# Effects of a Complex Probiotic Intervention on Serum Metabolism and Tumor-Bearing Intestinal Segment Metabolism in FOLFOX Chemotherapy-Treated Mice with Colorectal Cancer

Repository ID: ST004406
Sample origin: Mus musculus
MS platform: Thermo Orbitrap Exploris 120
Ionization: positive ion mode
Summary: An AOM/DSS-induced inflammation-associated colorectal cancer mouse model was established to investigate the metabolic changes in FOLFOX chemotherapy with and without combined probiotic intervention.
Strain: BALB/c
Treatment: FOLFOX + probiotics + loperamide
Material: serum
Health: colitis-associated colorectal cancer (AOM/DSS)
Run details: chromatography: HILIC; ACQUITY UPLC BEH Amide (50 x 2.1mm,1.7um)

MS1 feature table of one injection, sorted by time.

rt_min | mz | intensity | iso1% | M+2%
1.68 | 360.977 | 3.0e5 | - | -
1.68 | 312.130 | 2.7e5 | - | -
1.69 | 743.605 | 3.2e6 | 40 | -
1.69 | 141.999 | 2.4e6 | - | -
1.69 | 78.063 | 2.3e6 | - | -
1.69 | 781.620 | 1.8e6 | - | -
1.69 | 112.050 | 1.8e6 | - | -
1.69 | 771.638 | 1.8e6 | 52 | -
1.69 | 118.032 | 1.8e6 | - | -
1.69 | 773.652 | 1.7e6 | 45 | -
1.69 | 797.653 | 1.4e6 | 44 | -
1.69 | 835.663 | 1.3e6 | - | -
1.69 | 784.585 | 1.2e6 | 36 | -
1.69 | 851.637 | 8.6e5 | - | -
1.69 | 802.685 | 7.5e5 | - | -
1.69 | 713.557 | 6.4e5 | - | -
1.69 | 902.572 | 5.7e5 | - | -
1.69 | 358.295 | 4.5e5 | - | -
1.69 | 862.628 | 4.2e5 | - | -
1.69 | 81.513 | 3.9e5 | - | -
1.69 | 84.405 | 3.8e5 | - | -
1.69 | 562.424 | 3.6e5 | - | -
1.69 | 87.407 | 3.1e5 | - | -
1.69 | 580.362 | 2.9e5 | - | -
1.71 | 760.583 | 3.0e6 | - | -
1.71 | 536.407 | 2.6e6 | 34 | -
1.71 | 753.589 | 2.5e6 | 44 | -
1.71 | 81.066 | 2.1e6 | - | -
1.71 | 769.560 | 2.0e6 | 47 | -
1.71 | 298.114 | 1.8e6 | - | -
1.71 | 81.401 | 1.8e6 | - | -
1.71 | 115.086 | 1.8e6 | - | -
1.71 | 751.574 | 1.0e6 | 65 | -
1.71 | 81.177 | 9.1e5 | - | -
1.71 | 803.662 | 8.8e5 | 43 | -
1.71 | 1076.841 | 8.5e5 | 115 | -
1.71 | 726.056 | 7.5e5 | - | -
1.71 | 767.542 | 7.2e5 | - | -
1.71 | 739.574 | 6.3e5 | - | -
1.71 | 769.617 | 4.3e5 | - | -
1.71 | 779.497 | 4.2e5 | - | -
1.71 | 162.066 | 3.2e5 | - | -
1.71 | 812.624 | 3.1e5 | - | -
1.71 | 482.404 | 2.7e5 | - | -
1.71 | 178.071 | 1.7e5 | - | -
1.72 | 368.279 | 1.9e6 | 29 | -
1.72 | 782.567 | 1.8e6 | 42 | -
1.72 | 281.149 | 1.1e6 | - | -
1.72 | 80.618 | 1.1e6 | - | -
1.72 | 166.072 | 1.0e6 | - | -
1.72 | 777.494 | 9.9e5 | - | -
1.72 | 714.562 | 9.4e5 | - | -
1.72 | 82.393 | 9.2e5 | - | -
1.72 | 79.733 | 8.6e5 | - | -
1.72 | 734.568 | 5.7e5 | - | -
1.72 | 811.605 | 4.7e5 | - | -
1.72 | 80.729 | 4.6e5 | - | -
1.72 | 79.844 | 3.4e5 | - | -
1.72 | 99.092 | 3.2e5 | - | -
1.72 | 97.076 | 3.1e5 | - | -
1.72 | 84.286 | 3.0e5 | - | -
1.73 | 722.546 | 2.4e6 | 90 | -
1.73 | 1065.850 | 1.6e6 | 116 | -
1.73 | 781.550 | 8.0e5 | - | -
1.73 | 1073.832 | 7.7e5 | 120 | -
1.73 | 823.634 | 6.3e5 | 60 | -
1.73 | 170.079 | 5.9e5 | - | -
1.73 | 523.396 | 4.3e5 | - | -
1.73 | 82.504 | 4.2e5 | - | -
1.73 | 176.146 | 3.8e5 | - | -
1.73 | 356.279 | 2.7e5 | - | -
1.73 | 628.502 | 2.3e5 | - | -
1.74 | 126.066 | 1.1e6 | - | -
1.74 | 1084.824 | 1.1e6 | 78 | -
1.74 | 176.018 | 6.1e5 | - | -
1.74 | 164.128 | 5.1e5 | - | -
1.74 | 548.408 | 5.0e5 | - | -
1.74 | 226.159 | 4.9e5 | - | -
1.74 | 274.274 | 4.6e5 | - | -
1.74 | 808.585 | 3.9e5 | - | -
1.74 | 104.070 | 2.2e5 | - | -
1.75 | 739.512 | 2.1e6 | 47 | -
1.75 | 182.048 | 1.8e6 | - | -
1.75 | 702.530 | 9.6e5 | - | -
1.75 | 78.510 | 9.4e5 | - | -
1.75 | 636.495 | 9.2e5 | - | -
1.75 | 371.264 | 9.2e5 | 66 | -
1.75 | 721.541 | 9.2e5 | - | -
1.75 | 155.174 | 9.0e5 | - | -
1.75 | 175.896 | 7.8e5 | - | -
1.75 | 699.541 | 6.9e5 | - | -
1.75 | 302.214 | 4.8e5 | - | -
1.75 | 550.327 | 4.3e5 | - | -
1.75 | 391.777 | 4.3e5 | - | -
1.75 | 714.501 | 4.3e5 | - | -
1.75 | 175.891 | 4.0e5 | - | -
1.76 | 572.371 | 3.1e6 | - | -
1.76 | 76.730 | 2.1e6 | - | -
1.76 | 687.542 | 1.6e6 | 32 | -
1.76 | 727.517 | 1.4e6 | - | -
1.76 | 607.299 | 8.8e5 | - | -
1.76 | 987.233 | 8.7e5 | - | -
1.76 | 554.409 | 5.2e5 | - | -
1.76 | 76.841 | 4.1e5 | - | -
1.76 | 985.225 | 4.0e5 | - | -
1.76 | 131.081 | 3.7e5 | - | -
1.76 | 611.474 | 3.6e5 | - | -
1.76 | 180.065 | 3.5e5 | - | -
1.76 | 183.068 | 2.4e5 | - | -
1.77 | 711.542 | 2.0e6 | 36 | -
1.77 | 634.481 | 1.0e6 | 41 | -
1.77 | 70.065 | 9.0e5 | - | -
1.77 | 1135.670 | 8.1e5 | 79 | -
1.77 | 674.530 | 8.0e5 | - | -
1.77 | 83.060 | 6.7e5 | - | -
1.77 | 632.946 | 5.6e5 | - | -
1.77 | 217.107 | 4.7e5 | - | -
1.77 | 1081.719 | 4.2e5 | - | -
1.77 | 785.591 | 4.1e5 | - | -
1.77 | 104.107 | 3.0e5 | - | -
1.77 | 151.032 | 2.7e5 | - | -
1.77 | 136.086 | 2.4e5 | - | -
1.78 | 590.321 | 2.7e6 | - | -
1.78 | 267.133 | 1.1e6 | - | -
1.79 | 75.061 | 1.6e6 | - | -
1.79 | 108.055 | 1.3e6 | - | -
1.79 | 1131.825 | 9.8e5 | - | -
1.79 | 300.199 | 9.0e5 | - | -
1.79 | 622.479 | 8.8e5 | 53 | -
1.79 | 590.381 | 7.3e5 | - | -
1.79 | 75.172 | 5.5e5 | - | -
1.79 | 130.159 | 3.6e5 | - | -
1.81 | 831.693 | 2.6e6 | 45 | -
1.81 | 506.360 | 2.3e6 | 38 | -
1.81 | 673.526 | 1.7e6 | - | -
1.81 | 247.107 | 1.6e6 | - | -
1.81 | 1003.710 | 1.4e6 | 72 | -
1.81 | 661.527 | 1.4e6 | 41 | -
1.81 | 697.524 | 9.9e5 | - | -
1.81 | 526.329 | 7.6e5 | - | -
1.81 | 118.634 | 5.7e5 | - | -
1.81 | 534.354 | 5.1e5 | - | -
1.81 | 620.465 | 4.4e5 | - | -
1.81 | 118.746 | 3.3e5 | - | -
1.81 | 102.091 | 2.8e5 | - | -
1.82 | 464.336 | 1.2e6 | - | -
1.82 | 1054.689 | 1.2e6 | - | -
1.82 | 592.434 | 1.1e6 | - | -
1.82 | 989.694 | 1.1e6 | - | -
1.82 | 1103.794 | 1.0e6 | 74 | -
1.82 | 342.264 | 1.0e6 | - | -
1.82 | 1127.797 | 1.0e6 | 73 | -
1.82 | 1129.810 | 9.2e5 | - | -
1.82 | 525.426 | 8.8e5 | - | -
1.82 | 827.663 | 7.6e5 | - | -
1.82 | 174.149 | 7.3e5 | - | -
1.82 | 128.082 | 7.3e5 | - | -
1.82 | 116.191 | 6.7e5 | - | -
1.82 | 130.590 | 3.9e5 | - | -
1.82 | 122.071 | 2.4e5 | - | -
1.83 | 999.678 | 2.3e6 | 48 | -
1.83 | 115.967 | 2.0e6 | 19 | -
1.83 | 1061.658 | 1.6e6 | - | -
1.83 | 987.676 | 1.3e6 | 60 | -
1.83 | 115.743 | 1.2e6 | - | -
1.83 | 1060.662 | 7.6e5 | - | -
1.83 | 647.511 | 7.4e5 | - | -
1.83 | 165.051 | 6.8e5 | - | -
1.83 | 115.855 | 6.5e5 | - | -
1.83 | 492.343 | 5.6e5 | - | -
1.83 | 92.037 | 2.4e5 | - | -
1.84 | 829.677 | 1.8e6 | 58 | -
1.84 | 1099.765 | 1.3e6 | 75 | -
1.84 | 158.012 | 1.1e6 | - | -
1.84 | 130.086 | 1.1e6 | - | -
1.84 | 604.431 | 1.0e6 | - | -
1.84 | 113.071 | 7.6e5 | - | -
1.84 | 528.309 | 5.5e5 | - | -
1.84 | 98.975 | 4.3e5 | - | -
1.84 | 122.081 | 4.2e5 | - | -
1.85 | 985.660 | 2.5e6 | 45 | -
1.85 | 140.002 | 2.2e6 | - | -
1.85 | 1038.658 | 2.0e6 | - | -
1.85 | 497.305 | 1.8e6 | - | -
1.85 | 975.679 | 1.7e6 | - | -
1.85 | 181.028 | 1.6e6 | - | -
1.85 | 1052.673 | 1.1e6 | - | -
1.85 | 1026.659 | 1.1e6 | - | -
1.85 | 228.098 | 1.0e6 | - | -
1.85 | 598.386 | 9.6e5 | - | -
1.85 | 578.393 | 8.3e5 | - | -
1.85 | 594.309 | 8.2e5 | - | -
1.85 | 539.312 | 7.8e5 | - | -
1.85 | 1050.662 | 7.7e5 | 95 | -
1.85 | 488.312 | 6.6e5 | - | -
1.85 | 1007.697 | 5.7e5 | - | -
1.85 | 520.641 | 5.3e5 | - | -
1.85 | 114.091 | 4.5e5 | - | -
1.85 | 142.035 | 4.1e5 | - | -
1.86 | 566.417 | 3.1e6 | 35 | -
1.86 | 478.328 | 3.1e6 | 32 | -
1.86 | 723.430 | 3.1e6 | 36 | -
1.86 | 115.520 | 2.4e6 | - | -
1.86 | 1013.652 | 2.4e6 | 78 | -
1.86 | 112.964 | 2.1e6 | - | -
1.86 | 521.291 | 2.0e6 | - | -
1.86 | 110.186 | 1.9e6 | - | -
1.86 | 1021.628 | 1.8e6 | 54 | 33
1.86 | 983.642 | 1.5e6 | 46 | -
1.86 | 959.644 | 1.4e6 | - | -
1.86 | 1027.665 | 1.4e6 | 49 | -
1.86 | 115.631 | 1.3e6 | - | -
1.86 | 184.077 | 1.2e6 | - | -
1.86 | 600.399 | 1.2e6 | - | -
1.86 | 745.586 | 1.2e6 | - | -
1.86 | 455.187 | 1.0e6 | - | -
1.86 | 576.400 | 9.9e5 | - | -
1.86 | 1045.630 | 8.9e5 | - | -
1.86 | 618.308 | 8.3e5 | - | -
1.86 | 1053.626 | 7.9e5 | - | -
1.86 | 124.086 | 7.5e5 | - | -
1.86 | 127.031 | 6.1e5 | - | -
1.86 | 199.999 | 4.9e5 | - | -
1.86 | 548.311 | 4.8e5 | - | -
1.86 | 185.077 | 4.5e5 | - | -
1.87 | 594.486 | 2.5e6 | - | -
1.87 | 592.471 | 2.5e6 | - | -
1.87 | 497.295 | 1.8e6 | - | -
1.87 | 933.629 | 1.6e6 | - | -
1.87 | 957.629 | 1.5e6 | - | -
1.87 | 1062.659 | 1.5e6 | - | -
1.87 | 596.372 | 1.3e6 | - | -
1.87 | 452.312 | 1.2e6 | - | -
1.87 | 989.654 | 1.2e6 | - | -
1.87 | 199.001 | 1.1e6 | - | -
1.87 | 120.853 | 8.7e5 | - | -
1.87 | 120.964 | 6.7e5 | - | -
1.87 | 149.023 | 4.6e5 | - | -
1.88 | 480.308 | 2.7e6 | 35 | -
1.88 | 1105.720 | 2.4e6 | 57 | -
1.88 | 560.370 | 1.9e6 | - | -
1.88 | 118.186 | 1.7e6 | - | -
1.88 | 1117.718 | 1.6e6 | - | -
1.88 | 1119.732 | 1.5e6 | - | -
1.88 | 462.298 | 1.2e6 | - | -
1.88 | 118.298 | 1.0e6 | - | -
1.88 | 1121.744 | 7.9e5 | - | -
1.88 | 1005.630 | 6.0e5 | - | -
1.89 | 717.553 | 2.3e6 | 56 | -
1.89 | 751.463 | 1.7e6 | 51 | -
1.89 | 1025.654 | 1.2e6 | - | -
1.89 | 590.383 | 1.2e6 | - | -
1.89 | 576.343 | 1.1e6 | - | -
1.89 | 981.630 | 9.9e5 | - | -
1.89 | 362.113 | 7.8e5 | - | -
1.91 | 721.582 | 3.3e6 | 38 | -
1.91 | 961.659 | 3.0e6 | 46 | -
1.91 | 118.746 | 2.1e6 | - | -
1.91 | 316.248 | 1.1e6 | - | -
1.91 | 1079.701 | 8.0e5 | - | -
1.91 | 136.086 | 6.7e5 | - | -
1.92 | 705.554 | 1.8e6 | - | -
1.92 | 564.440 | 1.8e6 | - | -
1.92 | 930.602 | 1.8e6 | - | -
1.92 | 582.424 | 1.5e6 | - | -
1.92 | 118.410 | 1.1e6 | - | -
1.92 | 116.638 | 1.1e6 | - | -
1.92 | 131.218 | 6.7e5 | - | -
1.92 | 131.344 | 6.3e5 | - | -
1.93 | 1053.687 | 3.0e6 | 44 | -
1.93 | 625.516 | 2.9e6 | - | -
1.93 | 909.546 | 2.0e6 | - | -
1.93 | 100.622 | 1.6e6 | - | -
1.93 | 131.094 | 1.6e6 | - | -
1.93 | 468.310 | 9.6e5 | - | -
1.94 | 116.079 | 3.2e6 | - | -
1.94 | 504.344 | 2.9e6 | - | -
1.94 | 130.587 | 1.1e6 | - | -
1.95 | 115.744 | 2.6e6 | - | -
1.95 | 113.412 | 1.9e6 | - | -
1.95 | 1061.657 | 8.9e5 | - | -
1.95 | 86.096 | 8.0e5 | - | -
1.96 | 521.301 | 3.0e6 | - | -
1.96 | 113.076 | 2.9e6 | - | -
1.96 | 115.631 | 2.5e6 | - | -
1.96 | 532.338 | 1.6e6 | - | -
1.96 | 548.311 | 1.3e6 | - | -
1.97 | 1037.656 | 3.2e6 | 78 | -
1.97 | 521.383 | 2.9e6 | - | -
1.97 | 130.086 | 1.5e6 | - | -
1.98 | 124.086 | 2.1e6 | - | -
1.98 | 104.107 | 2.1e6 | - | -
1.98 | 127.031 | 1.8e6 | - | -
1.99 | 861.548 | 2.9e6 | - | -
1.99 | 110.409 | 2.9e6 | - | -
1.99 | 479.331 | 2.4e6 | - | -
1.99 | 442.351 | 1.5e6 | - | -
1.99 | 124.210 | 1.0e6 | - | -
1.99 | 88.076 | 6.0e5 | - | -
2.00 | 866.576 | 2.6e6 | - | -
2.00 | 496.049 | 1.7e6 | - | -
2.00 | 515.313 | 1.6e6 | - | -
2.00 | 506.324 | 1.5e6 | - | -
2.00 | 1029.625 | 1.4e6 | 103 | -
2.00 | 594.308 | 1.1e6 | - | -
2.00 | 1011.637 | 7.7e5 | - | -
2.01 | 504.306 | 3.1e6 | 32 | -
2.01 | 554.391 | 2.3e6 | - | -
2.01 | 516.305 | 1.8e6 | - | -
2.01 | 857.514 | 1.5e6 | 36 | -
2.01 | 873.489 | 6.4e5 | - | -
2.03 | 949.623 | 3.2e6 | 46 | -
2.03 | 440.335 | 1.5e6 | - | -
2.03 | 995.607 | 1.4e6 | - | -
2.03 | 704.576 | 1.3e6 | - | -
2.03 | 971.606 | 1.2e6 | - | -
2.03 | 532.280 | 1.1e6 | - | -
2.03 | 377.145 | 9.0e5 | - | -
2.03 | 808.512 | 7.5e5 | - | -
2.03 | 832.511 | 7.4e5 | - | -
2.03 | 834.525 | 6.6e5 | - | -
2.03 | 460.280 | 6.0e5 | - | -
2.03 | 784.511 | 4.8e5 | - | -
2.03 | 337.274 | 4.1e5 | - | -
2.04 | 500.275 | 3.2e6 | 25 | -
2.04 | 931.577 | 2.8e6 | - | -
2.04 | 138.055 | 2.5e6 | - | -
2.04 | 955.577 | 2.5e6 | - | -
2.04 | 516.248 | 2.1e6 | 26 | -
2.04 | 492.308 | 2.0e6 | - | -
2.04 | 812.542 | 1.9e6 | - | -
2.04 | 813.683 | 1.0e6 | 50 | -
2.04 | 574.315 | 9.6e5 | - | -
2.04 | 410.290 | 8.8e5 | - | -
2.04 | 137.046 | 6.3e5 | - | -
2.04 | 171.149 | 5.6e5 | - | -
2.04 | 186.221 | 4.0e5 | - | -
2.04 | 370.259 | 3.9e5 | - | -
2.04 | 550.385 | 3.6e5 | - | -
2.04 | 902.576 | 3.0e5 | - | -
2.04 | 135.003 | 2.9e5 | - | -
2.04 | 811.604 | 2.6e5 | - | -
2.05 | 414.321 | 3.1e6 | 31 | -
2.05 | 584.370 | 2.8e6 | 41 | 10
2.05 | 504.342 | 2.7e6 | 30 | -
2.05 | 540.366 | 2.6e6 | 38 | -
2.05 | 786.600 | 2.2e6 | 55 | -
2.05 | 490.290 | 1.6e6 | 23 | -
2.05 | 170.117 | 1.5e6 | - | -
2.05 | 506.264 | 1.4e6 | 19 | -
2.05 | 436.282 | 8.7e5 | - | -
2.05 | 188.128 | 6.8e5 | - | -
2.05 | 533.324 | 6.4e5 | - | -
2.05 | 313.273 | 5.8e5 | - | -
2.05 | 466.293 | 4.8e5 | - | -
2.05 | 116.071 | 3.6e5 | - | -
2.05 | 539.390 | 3.5e5 | - | -
2.05 | 856.511 | 3.2e5 | - | -
2.05 | 570.351 | 3.0e5 | - | -
2.05 | 522.258 | 2.8e5 | - | -
2.05 | 128.071 | 2.5e5 | - | -
2.05 | 610.183 | 2.1e5 | - | -
2.05 | 632.313 | 2.1e5 | - | -
2.05 | 526.431 | 1.9e5 | - | -
2.05 | 300.216 | 1.8e5 | - | -
2.05 | 658.510 | 1.6e5 | - | -
2.05 | 762.526 | 1.5e5 | - | -
2.05 | 685.203 | 1.4e5 | - | -
2.05 | 88.022 | 1.4e5 | - | -
2.05 | 628.383 | 1.3e5 | - | -
2.06 | 758.569 | 2.9e6 | 46 | -
2.06 | 466.329 | 2.1e6 | 26 | -
2.06 | 174.102 | 1.9e6 | - | -
2.06 | 492.249 | 1.6e6 | 25 | -
2.06 | 452.277 | 1.2e6 | - | -
2.06 | 562.326 | 9.7e5 | - | -
2.06 | 326.196 | 8.7e5 | - | -
2.06 | 782.569 | 6.9e5 | 67 | -
2.06 | 490.326 | 6.0e5 | - | -
2.06 | 514.230 | 5.2e5 | - | -
2.06 | 580.301 | 4.1e5 | - | -
2.06 | 498.257 | 4.0e5 | - | -
2.06 | 210.110 | 3.5e5 | - | -
2.06 | 788.544 | 3.5e5 | 45 | -
2.06 | 366.336 | 2.9e5 | - | -
2.06 | 196.097 | 2.8e5 | - | -
2.06 | 785.516 | 2.7e5 | - | -
2.06 | 99.055 | 2.5e5 | - | -
2.06 | 219.076 | 2.4e5 | - | -
2.06 | 514.293 | 2.3e5 | - | -
2.06 | 807.573 | 2.2e5 | - | -
2.06 | 104.071 | 2.0e5 | - | -
2.06 | 570.458 | 1.9e5 | - | -
2.06 | 789.617 | 1.8e5 | - | -
2.06 | 526.351 | 1.6e5 | - | -
2.06 | 602.346 | 1.4e5 | - | -
2.07 | 412.306 | 3.0e6 | 27 | -
2.07 | 586.349 | 2.3e6 | 26 | -
2.07 | 169.076 | 2.0e6 | - | -
2.07 | 288.217 | 1.8e6 | 16 | -
